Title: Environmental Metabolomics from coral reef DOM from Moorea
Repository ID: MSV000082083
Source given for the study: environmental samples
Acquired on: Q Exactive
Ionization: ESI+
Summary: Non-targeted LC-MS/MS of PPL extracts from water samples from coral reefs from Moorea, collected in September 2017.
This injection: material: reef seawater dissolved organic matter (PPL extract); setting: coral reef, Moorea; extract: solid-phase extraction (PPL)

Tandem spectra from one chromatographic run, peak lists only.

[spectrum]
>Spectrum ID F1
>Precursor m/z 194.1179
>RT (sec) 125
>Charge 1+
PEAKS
148.112[100]
194.118[72]
176.107[12]
131.049[7]
147.117[5]
135.044[5]
103.054[4]
102.055[4]
107.049[4]
133.089[2]

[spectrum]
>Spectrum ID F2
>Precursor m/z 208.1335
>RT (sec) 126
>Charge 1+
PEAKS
208.134[100]
131.049[19]
149.060[9]
103.054[8]
107.049[6]
190.086[6]
190.123[6]
84.960[6]
127.039[4]
99.044[4]
162.091[2]
97.029[2]
143.997[2]
81.034[2]
164.071[2]
159.065[2]
148.075[2]
101.024[1]
180.102[1]
141.055[1]
113.060[1]
102.970[1]
173.081[1]
125.986[1]
180.066[1]
164.107[1]
166.086[1]
120.081[1]
129.055[1]
150.128[1]
134.097[1]
148.113[1]
91.054[1]
152.071[1]
108.081[1]
121.065[1]

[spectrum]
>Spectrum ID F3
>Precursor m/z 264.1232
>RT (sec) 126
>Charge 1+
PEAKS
264.124[100]
246.112[16]
218.118[6]
140.071[3]
160.112[3]
246.148[2]
150.128[2]
220.134[2]
155.071[2]
200.107[2]
202.123[1]
228.102[1]
222.111[1]
186.091[1]
246.076[1]
190.087[1]
203.094[1]
98.060[1]
111.044[1]
120.081[1]
112.076[1]
204.102[1]
214.108[1]
95.049[1]
126.055[1]
182.081[1]
176.107[1]
218.082[1]
174.092[1]
228.139[1]
187.099[1]
204.139[1]
247.109[1]
183.066[1]
201.076[1]
110.060[1]

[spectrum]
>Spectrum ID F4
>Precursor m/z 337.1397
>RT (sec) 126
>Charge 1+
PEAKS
337.140[100]
319.129[30]
301.118[10]
291.134[8]
319.092[6]
320.116[5]
319.166[5]
275.139[5]
273.123[4]
176.092[3]
291.097[3]
277.119[3]
99.044[3]
111.044[3]
105.070[3]
216.124[3]
293.150[3]
302.101[3]
305.114[3]
87.044[2]
101.060[2]
247.108[2]
109.065[2]
259.108[2]
85.029[2]
164.071[2]
247.144[2]
145.101[2]
274.108[2]
95.049[1]
159.081[1]
97.028[1]
110.060[1]
123.080[1]
177.094[1]
113.060[1]

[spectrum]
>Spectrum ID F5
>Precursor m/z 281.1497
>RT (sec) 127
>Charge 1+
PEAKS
281.150[100]
245.129[29]
263.139[23]
263.104[2]
264.124[1]
235.111[1]
235.146[1]
123.080[1]
221.131[1]
264.087[1]
207.115[1]
219.114[1]
150.055[1]
122.072[1]
236.092[1]
237.124[1]
119.087[1]
219.150[1]

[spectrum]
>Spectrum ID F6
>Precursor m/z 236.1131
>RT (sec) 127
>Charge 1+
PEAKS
159.065[100]
218.118[30]
200.107[11]
218.085[7]
218.152[6]
172.112[4]
190.122[4]
192.102[4]
117.055[4]
86.060[3]
126.055[3]
174.128[3]
141.055[3]
190.087[3]
99.044[3]
208.097[2]
192.139[2]

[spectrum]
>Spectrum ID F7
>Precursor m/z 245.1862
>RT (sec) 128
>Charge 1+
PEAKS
245.186[100]
100.112[95]
209.165[21]
227.176[11]
100.076[10]
117.139[7]
83.086[4]
210.149[4]
114.092[3]
111.044[3]
228.160[3]
101.060[2]

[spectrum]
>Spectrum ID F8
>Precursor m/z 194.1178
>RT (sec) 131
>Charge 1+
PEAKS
148.112[100]
194.118[75]
176.107[16]
131.049[7]
103.054[4]
135.044[4]
102.055[4]
107.049[4]
133.089[2]
149.060[2]

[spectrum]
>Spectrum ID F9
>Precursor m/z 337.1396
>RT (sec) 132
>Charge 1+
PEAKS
337.140[100]
319.129[34]
301.118[9]
291.134[7]
275.139[6]
320.113[5]
319.092[4]
319.166[4]
273.124[3]
277.118[3]
305.113[3]
176.093[2]
274.108[2]
293.150[2]
177.094[2]
216.124[2]
99.044[2]
302.102[2]
259.108[2]
111.044[2]
292.120[2]
291.096[2]
173.097[2]
159.081[2]
83.049[2]
230.118[2]
283.107[2]
101.060[2]
246.100[2]
241.097[1]
157.102[1]
131.086[1]
109.065[1]
247.108[1]
105.070[1]
85.029[1]

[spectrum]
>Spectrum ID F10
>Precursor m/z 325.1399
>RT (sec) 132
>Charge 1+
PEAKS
325.140[100]
307.129[40]
81.034[12]
289.117[10]
308.112[9]
163.042[9]
279.134[8]
261.122[7]
307.091[6]
262.107[5]
290.102[5]
293.113[5]
307.167[5]
173.096[4]
265.119[4]
105.070[4]
275.104[4]
279.095[4]
220.097[4]
263.140[3]
264.124[3]
280.119[3]
110.060[3]
261.081[3]
124.076[3]
163.076[3]
123.080[3]
145.101[3]
178.087[3]
247.108[3]
138.092[3]
95.049[3]
159.081[2]
215.107[2]
243.066[2]
235.145[2]

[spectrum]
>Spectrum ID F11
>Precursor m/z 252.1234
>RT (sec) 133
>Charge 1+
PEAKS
234.113[100]
252.123[30]
216.102[4]
234.075[4]
206.118[3]
188.107[3]
234.151[3]
206.081[3]

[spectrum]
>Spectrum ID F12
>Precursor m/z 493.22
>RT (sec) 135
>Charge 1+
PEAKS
461.188[100]
399.187[14]
223.072[14]
205.061[11]
255.098[8]
415.183[8]
391.134[7]
333.115[7]
475.134[4]
138.055[3]

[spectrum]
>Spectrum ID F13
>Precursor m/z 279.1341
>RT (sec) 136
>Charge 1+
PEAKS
279.135[100]
261.124[14]
262.107[5]
149.024[4]
216.103[3]
234.112[3]
233.132[3]
261.088[3]
235.145[2]
219.115[2]
247.109[2]
173.097[2]
217.135[2]
235.108[2]
261.159[2]
243.113[1]
159.082[1]
151.087[1]
105.070[1]
124.076[1]
136.076[1]
145.101[1]
147.081[1]
97.029[1]
87.044[1]
109.065[1]
83.049[1]
119.086[1]
95.049[1]
217.098[1]
107.086[1]
244.097[1]
187.076[1]
111.044[1]
143.086[1]
147.117[1]

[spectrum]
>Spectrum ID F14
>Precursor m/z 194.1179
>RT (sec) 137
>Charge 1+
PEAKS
194.118[100]
176.107[54]
148.112[15]
135.044[12]
166.086[4]
124.051[3]
136.076[3]
176.073[3]
162.092[3]
134.097[2]
80.050[2]
124.040[2]
137.083[2]
138.092[1]
106.065[1]
148.076[1]
107.050[1]
91.055[1]

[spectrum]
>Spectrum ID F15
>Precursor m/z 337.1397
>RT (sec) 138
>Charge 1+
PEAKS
337.140[100]
319.129[32]
301.118[12]
275.139[5]
291.134[4]
273.123[4]
246.101[4]
319.092[3]
319.166[3]
320.115[3]
305.112[3]
247.110[2]
293.150[2]
277.117[2]
283.108[2]
274.108[2]
241.097[2]
205.097[1]
259.107[1]
291.096[1]
287.102[1]
111.044[1]
255.111[1]
201.091[1]
99.044[1]
302.102[1]
229.097[1]
124.076[1]
292.119[1]
83.049[1]
245.130[1]
261.123[1]
301.151[1]
164.071[1]
151.075[1]
228.089[1]

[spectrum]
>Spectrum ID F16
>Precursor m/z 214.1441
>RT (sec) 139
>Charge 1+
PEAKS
214.144[100]
196.133[30]
136.112[27]
119.086[17]
154.123[14]
133.101[9]
141.001[8]
178.123[8]
142.086[6]
158.027[5]
196.061[5]
105.070[4]
95.086[3]
93.070[3]
91.054[3]
196.097[3]
124.076[2]
82.065[2]
88.039[2]
168.102[2]
154.087[2]
128.071[2]
94.065[2]
196.079[2]
140.071[2]
161.096[2]
81.070[2]
109.101[1]
179.107[1]
168.138[1]
152.071[1]
95.049[1]
154.050[1]
111.104[1]
107.085[1]
150.055[1]

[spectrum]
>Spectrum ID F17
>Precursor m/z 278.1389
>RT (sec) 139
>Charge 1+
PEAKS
278.139[100]
158.082[14]
260.128[7]
232.133[3]
126.092[3]
260.089[2]
261.124[2]
260.167[2]
216.140[1]
164.144[1]
204.103[1]
234.150[1]
243.086[1]
218.119[1]
190.087[1]
232.098[1]
98.060[1]
126.055[1]
197.081[1]
125.060[1]
160.112[1]
246.113[1]
250.107[1]
111.044[1]
214.123[1]
216.103[1]
204.087[1]
142.087[1]
242.117[1]
225.076[1]
184.097[1]
128.071[1]
110.060[1]
188.107[1]
152.071[1]
215.093[1]

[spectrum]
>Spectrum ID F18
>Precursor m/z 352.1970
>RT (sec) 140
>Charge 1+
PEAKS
174.113[100]
85.029[35]
143.071[26]
97.065[22]
334.134[13]
334.185[13]
83.049[10]
125.060[9]
112.076[9]
88.076[8]
335.123[8]
98.060[8]
101.060[8]
111.044[7]
160.097[7]
113.060[6]
130.086[6]
192.123[6]
334.093[4]
125.071[4]
155.082[4]
197.093[4]
84.045[4]
113.071[3]
87.044[3]
95.049[3]
306.138[3]
316.120[3]
96.044[3]
142.086[3]
156.102[3]
288.124[3]
138.055[3]
278.104[3]
317.116[2]
196.108[2]

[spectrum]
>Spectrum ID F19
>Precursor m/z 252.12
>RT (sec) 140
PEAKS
234.113[100]
252.123[68]
206.118[11]
216.102[9]
234.079[8]
188.107[7]
234.150[5]
193.072[5]
206.081[4]
192.101[3]
220.096[3]
190.122[3]
174.092[3]
160.075[3]
154.061[3]
190.086[2]
207.114[2]
162.092[2]
234.039[2]
166.086[2]
206.155[2]

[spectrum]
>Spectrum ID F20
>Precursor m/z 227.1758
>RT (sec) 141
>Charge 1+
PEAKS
227.176[100]
209.165[23]
96.081[21]
114.092[14]
113.107[4]
79.054[2]
115.076[1]
97.065[1]
100.112[1]
126.055[1]
181.086[1]
93.070[1]
209.132[1]
163.075[1]
210.149[1]
121.065[1]
109.065[1]

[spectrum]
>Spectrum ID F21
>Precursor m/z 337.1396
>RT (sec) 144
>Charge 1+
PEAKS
337.140[100]
319.129[38]
301.118[11]
291.133[6]
273.122[5]
275.139[5]
293.151[5]
274.108[4]
320.117[4]
319.092[4]
319.166[3]
247.109[3]
185.096[2]
277.118[2]
305.114[2]
189.091[2]
168.065[2]
259.106[2]
83.049[2]
291.096[2]
246.101[2]
111.044[2]
99.044[2]
228.090[2]
302.103[2]
170.082[2]
161.096[2]
143.086[2]
124.076[2]
157.102[2]
292.118[2]
136.076[2]
230.118[2]
263.103[2]
177.091[1]
119.086[1]

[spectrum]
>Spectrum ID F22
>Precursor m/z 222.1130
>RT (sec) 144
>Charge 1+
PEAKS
222.113[100]
204.102[68]
176.107[45]
91.054[13]
147.068[9]
161.084[5]
148.076[4]
130.087[3]
204.140[3]
164.144[2]
204.065[2]
162.091[2]
178.123[2]
160.076[2]
189.078[2]
194.118[1]
194.081[1]

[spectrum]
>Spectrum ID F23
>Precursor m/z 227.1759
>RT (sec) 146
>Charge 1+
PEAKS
227.176[100]
209.165[23]
96.081[19]
114.092[13]
113.107[4]
79.055[2]
115.075[1]
97.065[1]

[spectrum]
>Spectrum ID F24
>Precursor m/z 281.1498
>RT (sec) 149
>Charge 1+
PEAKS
281.150[100]
263.139[24]
245.129[20]
263.106[5]
195.113[3]
217.137[3]
235.145[3]
264.125[2]
219.150[2]
192.103[2]
237.123[2]
123.079[2]
124.076[2]
235.109[2]
177.103[2]
220.133[2]
264.088[2]
220.098[1]
189.091[1]
133.102[1]
165.078[1]
193.098[1]
161.096[1]
119.086[1]
105.070[1]
221.130[1]
121.065[1]
175.075[1]
174.092[1]
227.118[1]
208.133[1]
150.092[1]
145.101[1]
140.071[1]
175.112[1]
110.060[1]

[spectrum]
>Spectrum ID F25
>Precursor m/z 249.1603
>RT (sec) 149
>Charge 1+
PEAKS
231.150[100]
249.161[25]
214.123[8]
188.144[3]
186.128[3]

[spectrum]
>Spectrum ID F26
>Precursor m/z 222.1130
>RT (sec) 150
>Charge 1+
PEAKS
222.113[100]
204.102[86]
176.107[66]
147.068[13]
161.084[8]
148.076[4]
204.140[2]
189.079[2]
178.123[2]
160.076[2]

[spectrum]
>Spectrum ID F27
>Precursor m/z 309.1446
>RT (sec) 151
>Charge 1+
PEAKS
309.145[100]
291.134[26]
223.108[8]
291.098[7]
273.123[7]
247.145[5]
263.139[5]
292.119[5]
246.113[3]
277.119[3]
245.128[3]
249.125[3]
264.123[3]
265.155[3]
263.102[3]
124.076[3]
157.101[2]
175.075[2]
291.171[2]
111.044[2]
95.049[2]
162.092[2]
119.086[2]
159.081[2]
190.087[2]
133.101[2]
176.107[2]
110.060[2]
105.070[2]
147.092[2]
274.108[2]
175.112[2]
220.097[2]
185.097[2]
231.112[2]
131.086[2]

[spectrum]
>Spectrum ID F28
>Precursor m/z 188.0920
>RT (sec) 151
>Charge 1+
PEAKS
142.086[100]
146.081[48]
100.039[23]
142.050[23]
170.081[22]
96.044[16]
102.091[12]
114.055[11]
188.092[11]
100.076[10]
146.061[9]
128.071[8]

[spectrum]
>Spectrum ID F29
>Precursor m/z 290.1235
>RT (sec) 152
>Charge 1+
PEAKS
138.055[100]
144.066[21]
126.055[18]
168.066[16]
186.076[11]
98.060[7]
96.045[6]
84.045[4]
255.087[3]
272.130[3]
109.029[3]
227.092[2]

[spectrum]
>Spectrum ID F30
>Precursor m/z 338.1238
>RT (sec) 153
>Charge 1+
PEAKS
338.124[100]
302.102[63]
320.112[56]
274.107[25]
260.092[19]
321.144[9]
320.153[8]
321.107[7]
242.082[6]
292.121[6]
320.191[6]
258.111[6]
256.098[5]
232.097[5]
284.094[5]
214.087[4]
246.114[4]
278.104[4]
228.103[4]
230.118[4]
230.081[4]
126.091[4]
156.102[3]
216.102[3]
135.081[3]
302.139[3]
278.140[3]
124.076[3]
181.086[3]
306.098[3]
320.078[3]
303.132[3]
220.098[3]
111.044[3]
138.091[3]
110.060[3]
